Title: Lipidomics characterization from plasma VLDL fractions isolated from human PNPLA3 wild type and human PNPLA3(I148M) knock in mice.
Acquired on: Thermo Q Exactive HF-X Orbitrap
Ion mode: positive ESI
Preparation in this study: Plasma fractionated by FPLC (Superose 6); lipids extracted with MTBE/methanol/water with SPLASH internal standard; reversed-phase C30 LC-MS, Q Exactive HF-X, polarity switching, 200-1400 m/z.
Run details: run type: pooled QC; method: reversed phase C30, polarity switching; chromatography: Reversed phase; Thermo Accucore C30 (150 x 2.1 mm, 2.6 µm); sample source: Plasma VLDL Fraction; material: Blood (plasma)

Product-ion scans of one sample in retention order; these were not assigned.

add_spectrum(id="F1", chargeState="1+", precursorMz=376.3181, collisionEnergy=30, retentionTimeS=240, data={60.0755: 0.946, 61.9703: 0.943, 118.0889: 0.857, 142.0691: 0.962, 237.0919: 0.976, 260.0168: 0.905, 268.9561: 0.923, 294.0946: 0.917, 307.6705: 1.000, 311.7459: 0.994})

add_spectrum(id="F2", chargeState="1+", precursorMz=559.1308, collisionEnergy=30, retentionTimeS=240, data={71.0872: 0.597, 87.9359: 0.548, 146.9036: 0.562, 206.8961: 0.625, 269.2266: 0.554, 312.7292: 0.633, 559.1289: 1.000})

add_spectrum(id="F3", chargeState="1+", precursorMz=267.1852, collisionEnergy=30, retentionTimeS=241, data={98.9846: 0.172, 126.8662: 0.172, 161.9974: 0.427, 176.9590: 0.150, 183.0912: 0.679, 185.9035: 0.412, 208.9191: 0.220, 211.9209: 1.000, 211.9336: 0.382, 267.1846: 0.865})

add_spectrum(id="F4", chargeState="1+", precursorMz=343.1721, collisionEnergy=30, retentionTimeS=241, data={105.0337: 0.461, 114.9859: 0.147, 163.0749: 1.000, 216.9714: 0.146, 314.1720: 0.155, 323.2147: 0.175, 341.3680: 0.196, 343.1748: 0.175})

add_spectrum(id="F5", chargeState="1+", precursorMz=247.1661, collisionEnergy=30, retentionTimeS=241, data={59.0559: 0.064, 72.0236: 0.073, 124.0868: 1.000, 178.0141: 0.084, 213.7796: 0.312})

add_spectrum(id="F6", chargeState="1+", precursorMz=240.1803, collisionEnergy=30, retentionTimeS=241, data={56.9209: 0.319, 89.0601: 0.529, 110.1087: 0.361, 125.8763: 0.317, 195.1230: 0.328, 198.1454: 0.336, 213.7720: 1.000, 224.9612: 0.353})

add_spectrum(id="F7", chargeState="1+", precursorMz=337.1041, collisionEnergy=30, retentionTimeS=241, data={63.8866: 0.060, 67.9831: 0.060, 71.1011: 0.063, 283.0932: 0.069, 285.0089: 0.162, 337.1035: 1.000})

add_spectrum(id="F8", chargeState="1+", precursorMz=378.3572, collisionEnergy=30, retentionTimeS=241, data={52.5645: 0.140, 57.4031: 0.115, 99.4576: 0.135, 128.6690: 0.115, 157.5581: 0.116, 211.7152: 0.124, 211.9147: 1.000, 284.6720: 0.122, 302.5624: 0.199, 337.1041: 0.241})

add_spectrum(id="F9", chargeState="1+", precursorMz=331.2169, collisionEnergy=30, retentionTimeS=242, data={69.0368: 0.092, 212.0657: 0.177, 212.0826: 0.365, 212.1146: 0.123, 275.1647: 0.097, 331.2156: 1.000})

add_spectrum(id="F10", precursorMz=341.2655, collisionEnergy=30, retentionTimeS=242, data={91.0433: 0.178, 168.7930: 0.171, 299.0610: 0.302, 341.2652: 1.000})

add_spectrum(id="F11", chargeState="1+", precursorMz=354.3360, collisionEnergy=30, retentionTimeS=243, data={113.8388: 0.211, 141.9625: 0.185, 214.0940: 0.255, 214.1039: 1.000, 280.2133: 0.198})

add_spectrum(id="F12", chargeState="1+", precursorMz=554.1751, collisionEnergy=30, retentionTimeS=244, data={69.1011: 0.392, 80.9685: 0.419, 91.0579: 0.552, 198.8241: 0.490, 285.0095: 0.773, 286.9958: 0.424, 355.0677: 1.000, 453.7893: 0.491, 488.0824: 0.579, 531.2775: 0.485})

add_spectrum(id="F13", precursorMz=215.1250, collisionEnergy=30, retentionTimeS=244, data={54.6182: 0.084, 70.1640: 0.081, 78.1329: 0.074, 80.2300: 0.075, 136.2112: 0.076, 191.9188: 0.072, 210.8061: 0.087, 213.4296: 0.363, 213.4421: 0.127, 215.1251: 1.000})

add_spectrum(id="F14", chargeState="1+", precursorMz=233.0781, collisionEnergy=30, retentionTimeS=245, data={103.9382: 0.141, 156.8420: 0.154, 158.9603: 0.185, 193.8880: 0.161, 233.0779: 1.000})

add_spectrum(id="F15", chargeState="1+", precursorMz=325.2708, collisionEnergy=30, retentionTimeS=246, data={55.0220: 0.186, 143.8853: 0.215, 146.1023: 0.235, 152.0888: 0.190, 178.8136: 0.226, 295.9636: 0.214, 325.2714: 1.000})

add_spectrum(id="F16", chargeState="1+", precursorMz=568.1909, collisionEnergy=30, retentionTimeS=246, data={62.0045: 0.151, 89.0198: 0.144, 89.0601: 0.146, 210.2082: 0.328, 210.2271: 1.000, 210.2471: 0.146, 210.2630: 0.172, 356.9802: 0.146, 512.5077: 0.168, 566.4652: 0.146})

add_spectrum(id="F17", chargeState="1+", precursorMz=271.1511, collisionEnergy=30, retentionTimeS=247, data={107.1417: 0.079, 167.1040: 0.087, 204.7899: 0.082, 211.0942: 0.120, 271.1510: 1.000})

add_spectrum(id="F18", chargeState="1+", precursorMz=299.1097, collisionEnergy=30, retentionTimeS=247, data={58.9405: 0.123, 108.9002: 0.104, 211.7803: 1.000, 255.7266: 0.123, 299.1100: 0.220})

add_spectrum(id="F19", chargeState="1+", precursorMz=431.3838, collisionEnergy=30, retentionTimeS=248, data={110.9500: 0.609, 154.9173: 0.607, 309.0521: 0.598, 311.2959: 0.643, 312.2970: 1.000, 367.6700: 0.740, 394.6813: 0.798, 404.8210: 0.654})

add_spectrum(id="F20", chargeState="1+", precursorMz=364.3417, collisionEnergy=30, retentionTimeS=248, data={50.0257: 0.119, 87.9983: 0.136, 89.0601: 0.267, 100.0290: 0.118, 108.1224: 0.128, 151.0963: 0.206, 212.2122: 1.000, 247.0885: 0.133, 262.0163: 0.112, 290.9837: 0.127})

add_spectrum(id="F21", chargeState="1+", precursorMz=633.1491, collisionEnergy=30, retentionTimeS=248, data={57.0469: 0.093, 66.9365: 0.107, 75.0045: 0.095, 98.8697: 0.090, 99.8534: 0.099, 141.0349: 0.089, 161.9565: 0.102, 211.1111: 1.000, 211.1248: 0.174, 624.4950: 0.105})

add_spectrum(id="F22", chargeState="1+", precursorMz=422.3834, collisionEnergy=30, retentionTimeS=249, data={51.9847: 0.210, 78.9223: 0.181, 89.0600: 0.238, 212.1319: 0.236, 212.1383: 0.515, 212.1512: 1.000, 212.1625: 0.174, 390.0071: 0.205})

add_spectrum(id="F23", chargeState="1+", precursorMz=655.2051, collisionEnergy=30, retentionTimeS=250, data={62.9493: 0.118, 85.9840: 0.095, 87.8882: 0.104, 211.1511: 1.000, 211.1637: 0.340, 211.9325: 0.108, 253.7594: 0.120, 349.3866: 0.122, 353.8094: 0.150, 385.2611: 0.113})

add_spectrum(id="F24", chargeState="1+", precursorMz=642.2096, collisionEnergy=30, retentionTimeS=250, data={50.0075: 0.804, 53.9989: 0.887, 121.8531: 0.878, 130.9476: 0.847, 359.9169: 0.965, 463.5181: 0.873, 502.5571: 1.000})

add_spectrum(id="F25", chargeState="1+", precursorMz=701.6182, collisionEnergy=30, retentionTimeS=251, data={88.1249: 0.126, 105.0701: 0.220, 210.2656: 0.484, 245.0817: 0.163, 248.8532: 0.162, 355.2994: 0.214, 384.3246: 1.000})

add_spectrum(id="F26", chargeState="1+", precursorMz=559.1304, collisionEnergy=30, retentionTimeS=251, data={72.8883: 0.187, 99.9006: 0.196, 212.2520: 0.632, 212.2650: 1.000, 249.1722: 0.184, 294.9779: 0.245, 312.9619: 0.205, 338.7242: 0.231, 397.6633: 0.216})

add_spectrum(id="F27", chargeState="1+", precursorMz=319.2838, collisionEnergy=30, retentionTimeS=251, data={57.0705: 0.728, 89.0600: 1.000, 121.0480: 0.568, 136.8922: 0.454, 147.1718: 0.492, 191.7694: 0.619, 212.2382: 0.896, 212.2627: 0.813, 230.0715: 0.522})

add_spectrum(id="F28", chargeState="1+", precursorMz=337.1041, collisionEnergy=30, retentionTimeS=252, data={88.0876: 0.059, 193.0469: 0.067, 222.7830: 0.078, 230.7780: 0.067, 295.1808: 0.094, 320.6973: 0.069, 337.1037: 1.000})

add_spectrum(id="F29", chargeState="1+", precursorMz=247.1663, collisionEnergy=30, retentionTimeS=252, data={55.0491: 0.062, 61.0337: 0.086, 74.9433: 0.077, 124.0868: 1.000, 161.8669: 0.089, 209.2113: 0.084, 212.0616: 0.106, 212.0719: 0.646, 221.1480: 0.088})

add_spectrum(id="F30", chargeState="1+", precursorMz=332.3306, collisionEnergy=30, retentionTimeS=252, data={52.9832: 0.086, 91.0545: 0.111, 96.1323: 0.087, 114.0311: 0.095, 149.0594: 1.000, 194.0922: 0.101, 213.1631: 0.465, 213.1760: 0.151, 332.3307: 0.333})

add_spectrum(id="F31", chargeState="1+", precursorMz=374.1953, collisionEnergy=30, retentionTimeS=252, data={60.0813: 0.100, 91.0578: 0.130, 177.8026: 0.111, 211.9024: 0.164, 211.9153: 1.000, 244.7776: 0.096, 300.0979: 0.110, 324.8967: 0.110, 347.2227: 0.101})

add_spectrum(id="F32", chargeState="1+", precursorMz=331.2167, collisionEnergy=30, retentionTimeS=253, data={86.0916: 0.138, 100.0203: 0.130, 141.0553: 0.135, 161.8639: 0.155, 294.7456: 0.184, 331.2158: 1.000})

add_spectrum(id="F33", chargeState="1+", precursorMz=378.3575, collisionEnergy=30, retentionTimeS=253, data={53.0020: 0.147, 70.0502: 0.121, 89.0600: 0.226, 91.9023: 0.122, 158.0554: 0.122, 197.2346: 0.140, 210.9053: 1.000, 210.9180: 0.542, 285.9513: 0.149, 337.1037: 0.245})

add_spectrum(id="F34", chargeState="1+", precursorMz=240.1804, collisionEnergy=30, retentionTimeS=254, data={89.0601: 0.269, 113.8661: 0.122, 211.9539: 1.000})

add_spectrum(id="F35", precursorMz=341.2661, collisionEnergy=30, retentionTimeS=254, data={90.9770: 0.187, 174.0415: 0.216, 211.9370: 0.313, 211.9590: 0.348, 228.1185: 0.206, 297.3436: 0.200, 299.0614: 0.442, 341.2657: 1.000})

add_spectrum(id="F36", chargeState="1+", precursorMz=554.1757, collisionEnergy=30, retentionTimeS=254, data={210.2617: 0.847, 353.4159: 0.877, 469.8620: 0.964, 470.7078: 1.000})

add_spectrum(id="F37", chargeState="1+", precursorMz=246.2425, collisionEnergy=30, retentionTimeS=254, data={61.9573: 0.052, 161.0047: 0.043, 202.8211: 0.046, 229.1957: 0.059, 246.2423: 1.000})

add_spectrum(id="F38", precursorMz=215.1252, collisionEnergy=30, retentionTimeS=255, data={53.0521: 0.064, 63.0327: 0.060, 79.0055: 0.056, 99.0420: 0.095, 120.1088: 0.058, 153.9772: 0.067, 215.1250: 1.000})

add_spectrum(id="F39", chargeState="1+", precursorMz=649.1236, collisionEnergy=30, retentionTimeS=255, data={62.0508: 0.790, 124.0785: 0.853, 159.0540: 0.929, 181.9184: 0.879, 334.9141: 0.927, 494.5495: 1.000})

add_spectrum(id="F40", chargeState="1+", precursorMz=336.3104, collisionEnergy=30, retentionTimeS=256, data={67.0546: 0.490, 89.0600: 1.000, 105.9332: 0.448, 151.0964: 0.505, 152.0417: 0.321, 304.7282: 0.360, 311.0746: 0.350})

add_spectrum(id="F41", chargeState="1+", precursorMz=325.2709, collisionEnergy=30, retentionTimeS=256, data={55.9676: 0.132, 87.8821: 0.152, 96.0637: 0.142, 136.9712: 0.189, 313.7192: 0.146, 321.1382: 0.170, 325.2704: 1.000})

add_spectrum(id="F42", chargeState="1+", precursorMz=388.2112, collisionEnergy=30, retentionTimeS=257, data={51.9027: 0.402, 53.0317: 0.386, 89.0601: 0.966, 111.8425: 0.388, 133.0858: 1.000, 187.0844: 0.424, 276.2141: 0.447, 313.6943: 0.431})

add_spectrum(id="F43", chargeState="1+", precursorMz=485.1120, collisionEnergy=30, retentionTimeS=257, data={53.0764: 0.984, 68.0581: 0.940, 93.0051: 1.000, 109.1037: 0.918, 122.8482: 0.905, 188.9880: 0.908, 208.0268: 0.961, 466.1053: 0.950, 483.5907: 0.998})

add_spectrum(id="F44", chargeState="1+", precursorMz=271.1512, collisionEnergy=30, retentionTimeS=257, data={68.9651: 0.100, 96.0273: 0.105, 134.9189: 0.088, 177.2280: 0.098, 214.1498: 0.105, 229.1042: 0.228, 271.1512: 1.000})

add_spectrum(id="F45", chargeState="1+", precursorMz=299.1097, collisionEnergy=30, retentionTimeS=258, data={52.9243: 0.175, 70.8859: 0.203, 123.9570: 0.222, 211.7731: 1.000, 211.7860: 0.820, 242.7681: 0.241, 279.7502: 0.224, 299.1106: 0.217})

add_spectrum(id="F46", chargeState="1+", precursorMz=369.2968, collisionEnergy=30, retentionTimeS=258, data={104.0176: 0.162, 117.9561: 0.139, 210.1040: 0.135, 253.0197: 0.153, 299.0105: 0.144, 369.2965: 1.000})

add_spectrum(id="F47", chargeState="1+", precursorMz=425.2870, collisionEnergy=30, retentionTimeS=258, data={79.9612: 0.095, 165.0501: 0.083, 177.1837: 0.093, 212.2171: 0.762, 268.2052: 0.085, 308.3150: 0.088, 425.2861: 1.000})

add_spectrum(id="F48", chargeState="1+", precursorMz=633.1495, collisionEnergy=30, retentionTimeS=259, data={83.8795: 0.085, 97.0511: 0.081, 158.1321: 0.078, 162.8857: 0.081, 211.1161: 1.000, 259.8843: 0.081, 260.1861: 0.087, 614.3838: 0.104, 633.1476: 0.454})

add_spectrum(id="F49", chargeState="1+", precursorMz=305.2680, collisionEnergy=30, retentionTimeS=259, data={89.0601: 1.000, 153.0554: 0.274, 203.0560: 0.312, 244.8703: 0.284, 288.8767: 0.368})

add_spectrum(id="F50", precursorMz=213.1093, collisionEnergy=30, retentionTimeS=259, data={88.0758: 0.739, 89.9186: 0.483, 94.9193: 0.424, 109.0932: 0.516, 130.0168: 0.548, 135.1163: 0.470, 162.9924: 1.000, 174.0655: 0.465, 200.9189: 0.434, 213.1107: 0.931})

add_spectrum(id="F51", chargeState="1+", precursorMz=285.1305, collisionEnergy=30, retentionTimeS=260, data={73.9071: 0.329, 93.9889: 0.322, 97.0762: 0.688, 161.8759: 0.397, 189.1024: 0.531, 243.0831: 1.000, 252.2776: 0.344, 285.1305: 0.759})

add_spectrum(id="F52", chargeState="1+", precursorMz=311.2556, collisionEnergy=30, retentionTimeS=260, data={65.8982: 0.607, 71.9021: 0.673, 105.0707: 0.681, 114.9914: 0.650, 219.1043: 0.580, 311.2542: 1.000})

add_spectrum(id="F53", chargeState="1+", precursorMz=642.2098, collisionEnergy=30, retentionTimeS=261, data={50.2573: 0.125, 51.4988: 0.112, 60.4804: 0.146, 124.3640: 0.123, 159.4936: 0.146, 175.1022: 0.141, 208.3122: 0.125, 212.7272: 1.000, 302.5526: 0.251, 600.7888: 0.135})

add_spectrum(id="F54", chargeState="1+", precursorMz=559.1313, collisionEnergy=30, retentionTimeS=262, data={62.0287: 0.267, 70.0320: 0.259, 149.1351: 0.242, 210.2418: 0.303, 210.2595: 1.000, 270.7792: 0.274, 327.3931: 0.299, 344.9077: 0.244, 532.7166: 0.283, 559.1342: 0.372})

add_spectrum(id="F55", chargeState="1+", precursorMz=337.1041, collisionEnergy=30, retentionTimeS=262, data={61.0453: 0.067, 185.1879: 0.067, 211.7827: 0.590, 222.0416: 0.072, 271.1222: 0.065, 337.1035: 1.000})

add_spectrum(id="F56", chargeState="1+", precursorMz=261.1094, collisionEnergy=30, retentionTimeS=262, data={58.0139: 0.028, 62.9824: 0.035, 84.8856: 0.027, 158.1691: 0.032, 198.9192: 0.034, 210.2224: 0.100, 210.2349: 0.374, 224.7852: 0.033, 242.7946: 0.035, 261.1092: 1.000})

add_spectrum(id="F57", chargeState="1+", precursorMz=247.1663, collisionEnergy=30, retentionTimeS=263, data={50.9982: 0.058, 73.0150: 0.063, 101.9226: 0.068, 124.0868: 1.000, 169.9363: 0.068, 175.1320: 0.066, 184.1478: 0.064, 213.1674: 0.428})

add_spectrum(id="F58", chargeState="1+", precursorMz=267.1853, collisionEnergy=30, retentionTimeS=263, data={77.0620: 0.160, 98.9846: 0.349, 100.0760: 0.195, 144.9821: 0.197, 161.9974: 0.312, 183.0918: 0.691, 185.9030: 0.218, 193.1372: 0.205, 213.1577: 0.294, 267.1855: 1.000})

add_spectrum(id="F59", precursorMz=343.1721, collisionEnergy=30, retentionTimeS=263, data={79.0865: 0.155, 105.0337: 0.541, 111.9007: 0.156, 124.8694: 0.219, 131.0425: 0.162, 163.0750: 1.000, 212.8793: 0.931, 236.2178: 0.161, 304.1153: 0.193, 338.9085: 0.188})

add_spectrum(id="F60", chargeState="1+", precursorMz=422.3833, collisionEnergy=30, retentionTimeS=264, data={64.9052: 0.281, 125.0110: 0.313, 149.0233: 0.524, 211.0693: 0.366, 211.0909: 1.000, 234.7756: 0.280, 293.0835: 0.300, 363.8111: 0.324})
